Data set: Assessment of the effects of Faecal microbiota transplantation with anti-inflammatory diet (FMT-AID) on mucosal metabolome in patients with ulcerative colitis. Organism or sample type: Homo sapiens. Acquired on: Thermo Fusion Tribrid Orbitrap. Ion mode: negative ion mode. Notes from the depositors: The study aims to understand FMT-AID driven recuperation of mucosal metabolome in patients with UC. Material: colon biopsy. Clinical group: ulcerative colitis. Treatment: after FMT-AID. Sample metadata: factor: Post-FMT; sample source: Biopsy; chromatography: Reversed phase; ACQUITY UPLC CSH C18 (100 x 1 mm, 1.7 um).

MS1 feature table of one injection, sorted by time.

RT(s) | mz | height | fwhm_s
213 | 236.886 | 1.9e4 | 35
213 | 148.939 | 1.7e4 | 87
213 | 244.858 | 1.6e4 | 19
213 | 232.915 | 1.4e4 | 56
213 | 151.040 | 1.3e4 | 35
214 | 186.904 | 2.5e5 | 33
214 | 303.914 | 9.7e4 | 89
214 | 371.902 | 8.0e4 | 84
214 | 288.858 | 3.6e4 | 56
214 | 165.894 | 3.3e4 | 33
214 | 160.893 | 3.2e4 | 110
214 | 375.879 | 3.0e4 | 78
214 | 142.953 | 2.2e4 | 52
214 | 175.959 | 2.0e4 | 120
214 | 587.031 | 1.6e4 | 71
214 | 259.130 | 1.5e4 | 25
214 | 188.888 | 1.5e4 | 101
214 | 343.868 | 1.3e4 | 70
214 | 292.909 | 1.2e4 | 23
214 | 189.858 | 1.2e4 | 19
216 | 155.874 | 1.0e5 | 56
216 | 176.875 | 8.4e4 | 32
216 | 420.842 | 2.9e4 | 85
216 | 213.054 | 2.6e4 | 99
216 | 188.933 | 2.0e4 | 82
216 | 238.932 | 1.8e4 | 75
216 | 102.934 | 1.5e4 | 30
216 | 182.897 | 1.4e4 | 80
218 | 233.931 | 9.2e4 | 94
218 | 192.929 | 9.2e4 | 92
218 | 180.973 | 7.4e4 | 87
218 | 369.000 | 5.6e4 | 138
218 | 282.823 | 2.0e4 | 57
218 | 244.849 | 1.6e4 | 26
218 | 179.909 | 1.6e4 | 28
218 | 384.936 | 1.4e4 | 54
218 | 268.869 | 1.2e4 | 32
218 | 386.034 | 1.1e4 | 26
220 | 237.092 | 2.1e5 | 9
220 | 145.051 | 6.6e4 | 24
